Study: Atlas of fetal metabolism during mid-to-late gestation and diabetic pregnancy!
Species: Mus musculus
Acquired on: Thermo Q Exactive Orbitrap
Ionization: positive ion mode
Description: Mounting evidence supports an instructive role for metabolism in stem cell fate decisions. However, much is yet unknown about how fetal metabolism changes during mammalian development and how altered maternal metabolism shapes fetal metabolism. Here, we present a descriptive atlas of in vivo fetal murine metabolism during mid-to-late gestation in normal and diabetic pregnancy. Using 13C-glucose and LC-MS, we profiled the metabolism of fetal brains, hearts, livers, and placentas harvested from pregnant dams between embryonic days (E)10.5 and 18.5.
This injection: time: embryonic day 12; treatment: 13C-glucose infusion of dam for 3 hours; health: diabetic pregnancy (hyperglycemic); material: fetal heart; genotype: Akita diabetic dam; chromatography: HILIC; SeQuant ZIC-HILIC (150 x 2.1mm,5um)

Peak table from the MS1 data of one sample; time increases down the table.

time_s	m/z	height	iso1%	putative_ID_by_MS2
90	748.5286	5.7e5	-
90	504.8503	5.0e5	-
90	322.1941	5.0e5	-
90	85.3960	4.9e5	-
90	724.9682	4.8e5	64
90	740.5220	4.6e5	-
90	750.5430	4.6e5	-
90	86.9516	4.3e5	-
90	557.5054	4.3e5	-
90	576.3704	4.2e5	-
90	400.3065	3.6e5	-
90	84.2849	3.6e5	-
90	527.3376	3.0e5	-
90	102.0635	2.9e5	-
90	752.5588	2.8e5	-
93	758.5701	8.1e6	45	PC 34:2, C42H80NO8P [M+H]+
93	466.1761	4.3e6	24
93	591.5828	3.5e6	39
93	390.3217	2.8e6	27
93	299.2585	2.4e6	-
93	756.5545	2.3e6	36
93	452.3223	2.0e6	26
93	599.3911	1.4e6	36
93	730.5390	1.4e6	43
93	766.5568	1.4e6	49
93	282.3001	1.3e6	-
93	376.3424	1.1e6	-
93	451.1648	1.1e6	-
93	336.3111	6.7e5	-
93	391.2845	6.4e5	-
93	754.5391	5.2e5	-
93	444.3323	4.8e5	-
93	71.0852	4.8e5	-
93	714.6063	4.7e5	-
93	359.3157	4.7e5	-
93	563.4657	4.6e5	-
93	336.3263	4.6e5	-
93	331.2846	4.4e5	-
93	394.3530	4.4e5	-
93	804.5553	4.3e5	-
93	281.2478	4.2e5	-
93	556.4424	3.5e5	-
93	424.3638	3.4e5	-
93	746.6052	3.3e5	-
93	544.3635	3.3e5	-
93	293.2100	3.3e5	-
93	512.4169	3.1e5	-
93	415.3413	3.0e5	-
93	352.3214	2.9e5	-
93	189.1126	2.7e5	-
95	282.2792	6.6e8	20
95	563.5516	3.4e8	39
95	280.2639	1.7e8	19
95	561.5362	6.9e7	42
95	299.3059	3.1e7	18	C18H39N2O+
95	297.2902	1.8e7	19
95	284.2948	1.1e7	18
95	760.5855	7.1e6	49	PC 34:1, C42H82NO8P [M+H]+
95	263.2372	6.2e6	19	C18H31O+
95	566.5718	6.2e6	18
95	559.5207	4.9e6	41
95	732.5544	4.5e6	45
95	310.3106	3.3e6	16
95	734.5699	3.1e6	37
95	271.2269	1.8e6	-
95	468.1920	1.8e6	22
95	362.7593	1.6e6	44
95	288.2538	1.5e6	-
95	668.4635	1.4e6	35
95	330.2639	1.4e6	-
95	247.2423	1.3e6	-
95	788.6156	1.3e6	45
95	245.2267	1.2e6	-
95	70.5691	1.2e6	-
95	703.5756	1.1e6	48
95	706.5393	1.0e6	44
95	585.3762	1.0e6	-
95	373.2953	9.4e5	-
95	563.9065	8.0e5	-
95	295.2266	7.8e5	-
95	375.3109	7.6e5	-
95	140.8860	7.3e5	-
95	422.3480	6.6e5	-
95	836.6150	6.5e5	51
95	392.3375	6.2e5	-
95	379.2482	6.1e5	-
95	563.1874	5.7e5	-
95	440.3221	5.6e5	-
95	380.3375	5.5e5	-
95	295.2745	5.4e5	-
95	300.2899	5.2e5	-
95	704.5228	5.2e5	59
95	279.1597	5.1e5	-
95	304.1754	5.1e5	-
95	362.2905	4.9e5	-
95	360.1808	4.9e5	-
95	617.5987	4.9e5	-
95	72.0443	4.7e5	-
95	315.1229	4.7e5	-
95	383.7645	4.6e5	-
95	746.5697	4.4e5	-
95	300.2535	4.4e5	-
95	532.3855	4.4e5	-
95	426.3437	4.3e5	-
95	350.3269	4.3e5	-
95	730.4217	4.3e5	-
95	323.3060	4.2e5	-
95	84.5088	3.7e5	-
95	600.4688	3.2e5	-
95	301.3214	3.2e5	-
95	788.5442	3.1e5	-
95	364.3423	3.0e5	-
95	398.3132	2.9e5	-
95	336.9023	2.7e5	-
98	404.2073	1.2e8	25	C22H30NO6+
98	537.5362	3.5e7	39	C34H69N2O2+
98	387.1807	3.5e7	22
98	256.2637	2.9e7	17	Palmitamide, C16H33NO [M+H]+
98	296.2586	1.1e7	20
98	243.1832	1.0e7	28
98	298.2743	9.8e6	23
98	278.2483	7.7e6	19
98	387.1932	5.1e6	20
98	265.2529	3.7e6	18
98	535.5206	3.6e6	34
98	282.2226	2.4e6	25
98	485.3591	2.0e6	28
98	293.1911	1.9e6	36
98	563.5978	1.9e6	-
98	282.2161	1.5e6	-
98	282.3479	1.1e6	-
98	511.5208	1.1e6	-
98	286.2377	1.1e6	-
98	332.1495	1.1e6	-
98	282.2450	1.0e6	-
98	324.2383	1.0e6	-
98	282.3091	1.0e6	-
98	428.3746	1.0e6	37
98	563.3924	8.8e5	-
98	121.0643	8.2e5	-
98	416.2285	8.0e5	-
98	269.2115	8.0e5	-
98	282.2537	7.9e5	-
98	270.2430	7.7e5	-
98	198.1856	7.4e5	-
98	313.2375	7.2e5	-
98	105.0705	7.0e5	-
98	357.3004	7.0e5	-
98	382.2803	6.7e5	-
98	917.5659	6.6e5	-
98	105.0695	6.6e5	-
98	790.3823	6.4e5	-
98	283.2334	6.2e5	-
98	355.2846	6.0e5	-
98	368.3011	5.9e5	-
98	184.1699	5.6e5	-
98	500.3798	5.0e5	-
98	286.2743	4.8e5	-
98	279.2322	4.6e5	-
98	292.2846	4.6e5	-
98	488.3594	4.5e5	-
98	358.3684	4.4e5	-
98	212.2011	4.0e5	-
98	70.0653	3.8e5	-
98	438.3795	3.6e5	-
98	530.2887	3.5e5	-
98	484.3848	3.5e5	-
98	281.9011	3.5e5	-
98	267.1957	3.4e5	-
98	356.2797	2.8e5	-
98	196.1699	2.7e5	-
101	316.3212	1.4e7	20	C19H42NO2+
101	420.2021	5.6e6	27
101	316.2849	5.4e6	20
101	283.1178	4.3e6	18
101	294.2429	3.8e6	23
101	403.1757	3.7e6	35
101	228.2324	2.4e6	13
101	509.5047	2.3e6	37
101	282.1512	2.0e6	27
101	267.1229	1.9e6	15
101	310.2378	1.8e6	20
101	312.2534	1.7e6	-
101	418.1865	1.4e6	-
101	309.2273	1.3e6	-
101	384.2960	1.3e6	-
101	280.3151	1.2e6	-
101	200.2011	1.1e6	-
101	283.3350	1.0e6	-
101	481.4731	1.0e6	-
101	296.1857	9.8e5	-
101	119.0488	9.0e5	-
101	442.3378	8.9e5	-
101	302.2327	7.3e5	-
101	280.1376	7.0e5	-
101	432.2384	6.9e5	-
101	285.2062	5.6e5	-
101	340.2695	4.7e5	-
101	337.2014	4.2e5	-
101	341.3164	3.7e5	-
